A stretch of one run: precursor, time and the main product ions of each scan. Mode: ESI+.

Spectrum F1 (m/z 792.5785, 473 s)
main peaks [above 25% of base peak]	129.1032 / 130.1594
other peaks [below 25%]	73.0400 / 127.0693 / 131.1598 / 226.9534 / 460.8117 / 524.3110 / 685.4279 / 686.4256

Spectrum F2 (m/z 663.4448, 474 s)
main peaks [above 25% of base peak]	327.0746 / 383.1453 / 440.2072 / 495.2658 / 551.3281 / 552.3281
other peaks [below 25%]	439.2086 / 496.2704 / 607.3823 / 608.3663

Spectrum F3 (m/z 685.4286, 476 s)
main peaks [above 25% of base peak]	272.1282 / 308.1017 / 355.0689 / 356.0786 / 384.1555 / 392.4453 / 495.2670 / 553.3370 / 608.3829 / 618.5342

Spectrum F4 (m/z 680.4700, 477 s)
main peaks [above 25% of base peak]	439.2003 / 440.2097 / 495.2650 / 551.3322 / 552.3364 / 607.3929 / 608.4020
other peaks [below 25%]	383.1424 / 496.2793 / 663.4598

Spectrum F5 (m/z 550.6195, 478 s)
main peaks [above 25% of base peak]	164.9015 / 236.1978 / 275.1546 / 298.3435 / 299.3536 / 375.3368 / 508.4815 / 509.3730 / 547.2545
other peaks [below 25%]	300.3087

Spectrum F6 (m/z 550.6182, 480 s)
main peaks [above 25% of base peak]	298.3505
other peaks [below 25%]	186.0859 / 212.1002 / 296.3666 / 299.3426 / 478.5211 / 508.3798 / 511.4168 / 511.5465 / 547.3631

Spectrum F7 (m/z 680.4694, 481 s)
main peaks [above 25% of base peak]	383.1398 / 439.2034 / 495.2667 / 496.2696 / 551.3329 / 607.3882 / 608.4018
other peaks [below 25%]	440.2076 / 552.3336 / 663.4655

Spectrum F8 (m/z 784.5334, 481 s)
main peaks [above 25% of base peak]	122.0984
other peaks [below 25%]	123.0951 / 175.1141 / 176.1532 / 229.1484 / 260.1494 / 282.0802 / 495.2674 / 607.3915 / 685.4327

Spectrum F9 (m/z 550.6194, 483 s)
main peaks [above 25% of base peak]	109.0995 / 209.1116 / 249.1031 / 287.1763 / 298.3510 / 300.3621 / 366.9964 / 459.2248 / 461.3992 / 493.4984

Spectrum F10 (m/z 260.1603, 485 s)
main peaks [above 25% of base peak]	175.0598 / 260.1629
other peaks [below 25%]	146.0533 / 147.0678 / 160.0744 / 176.0635 / 186.0938 / 187.0515 / 188.0725

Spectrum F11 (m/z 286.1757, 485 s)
main peaks [above 25% of base peak]	175.0605 / 186.0524 / 188.0645 / 200.0679 / 286.1794
other peaks [below 25%]	170.0808 / 187.0603 / 202.0925 / 214.1118 / 240.2496

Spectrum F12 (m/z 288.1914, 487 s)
main peaks [above 25% of base peak]	175.0646 / 186.0498 / 286.1784
other peaks [below 25%]	119.0781 / 146.0576 / 160.0693 / 184.0739 / 188.0679 / 198.0899 / 201.0795

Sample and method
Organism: Pseudomonas aeruginosa
MS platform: microTOF LC
Strain: PA14
Genotype: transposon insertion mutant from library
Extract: ethyl acetate/methanol
Study: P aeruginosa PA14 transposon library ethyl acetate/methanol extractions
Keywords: proteomics
